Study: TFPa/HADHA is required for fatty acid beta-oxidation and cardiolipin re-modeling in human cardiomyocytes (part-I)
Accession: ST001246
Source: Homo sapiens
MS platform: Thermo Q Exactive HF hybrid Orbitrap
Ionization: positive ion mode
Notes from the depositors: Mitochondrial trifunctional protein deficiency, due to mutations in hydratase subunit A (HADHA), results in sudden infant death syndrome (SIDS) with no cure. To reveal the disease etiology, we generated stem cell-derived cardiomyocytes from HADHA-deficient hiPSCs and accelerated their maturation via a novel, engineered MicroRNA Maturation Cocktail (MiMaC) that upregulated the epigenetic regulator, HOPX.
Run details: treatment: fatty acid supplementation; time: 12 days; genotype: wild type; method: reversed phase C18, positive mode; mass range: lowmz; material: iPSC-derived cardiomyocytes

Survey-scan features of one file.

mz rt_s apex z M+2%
155.107 89 2.7e5 - -
258.097 89 2.2e5 - -
431.384 89 2.1e5 - -
142.123 89 2.1e5 - -
152.107 89 2.1e5 - -
522.355 90 2.4e6 1 6
444.368 90 7.8e5 1 -
141.000 91 1.9e6 - -
360.253 92 5.8e5 1 -
214.109 92 2.0e5 - -
532.337 92 2.4e5 - -
480.309 92 1.8e5 - -
480.345 92 9.1e5 1 -
299.258 93 2.2e5 - -
450.358 93 4.6e5 1 -
330.243 95 5.4e5 1 -
286.310 95 2.0e5 - -
270.315 95 6.3e5 1 -
144.982 95 3.1e5 - -
550.350 95 2.7e5 - -
172.133 96 1.7e6 1 7
352.246 96 1.4e6 1 -
438.298 96 1.2e6 1 -
482.360 96 9.8e5 1 -
188.128 96 8.4e5 1 -
374.301 96 6.0e5 1 -
170.117 96 5.6e5 - -
300.144 96 5.2e5 - -
124.087 96 4.2e5 - -
417.369 96 3.6e5 - -
188.055 96 3.1e5 - -
142.123 96 2.9e5 - -
460.281 96 2.8e5 - -
155.107 96 2.6e5 - -
153.091 96 2.2e5 - -
388.188 96 2.0e5 - -
482.262 96 1.9e5 - -
431.384 96 1.8e5 - -
304.300 96 4.8e5 1 -
402.358 96 1.9e5 - -
476.373 98 9.1e5 1 -
538.350 98 3.0e5 1 -
254.248 99 2.4e5 - -
211.193 99 1.8e5 - -
214.105 99 2.3e5 - -
558.319 100 2.2e5 1 -
278.248 100 7.4e5 - -
326.378 100 6.3e5 1 -
131.162 100 6.3e5 - -
194.117 100 4.7e5 - -
648.254 100 2.7e5 1 58
127.586 101 7.7e5 - -
590.296 101 7.3e5 1 34
127.589 101 4.8e5 - -
506.360 101 2.5e5 1 -
600.325 101 2.3e5 1 -
470.384 101 2.2e5 - -
127.837 101 2.1e5 - -
594.306 101 2.0e5 - -
584.278 101 1.9e5 - -
346.240 102 3.1e5 - -
331.217 102 2.6e5 - -
477.353 103 4.2e5 1 -
228.196 103 3.1e5 - -
395.399 103 2.1e6 1 4
286.310 103 2.7e5 1 -
323.305 104 3.6e5 1 -
378.324 105 2.5e5 2 -
464.313 105 4.3e5 1 -
508.376 105 2.4e5 1 -
135.084 106 1.9e5 - -
330.337 106 2.8e5 - -
125.986 106 2.1e5 - -
452.373 107 1.4e6 1 4
414.358 107 1.7e5 1 -
214.101 109 6.6e5 - -
330.198 110 2.8e5 - -
375.255 110 1.9e5 - -
129.102 111 4.7e5 - -
135.084 111 2.0e5 - -
138.091 111 2.1e5 - -
198.177 112 2.3e5 1 -
146.063 112 1.8e5 - -
297.290 112 1.1e6 1 -
224.201 112 4.0e5 - -
364.216 112 3.4e5 1 -
367.368 112 2.7e5 1 -
581.501 112 2.4e5 - -
286.272 112 2.4e5 - -
432.203 112 1.8e5 - -
245.226 113 1.4e6 1 -
324.301 113 6.9e5 1 -
318.219 113 4.7e5 - -
184.170 113 3.5e5 - -
170.154 113 3.3e5 - -
156.138 113 3.2e5 - -
210.185 113 3.2e5 - -
160.023 113 2.9e5 - -
381.384 113 2.5e5 - -
142.123 113 2.0e5 - -
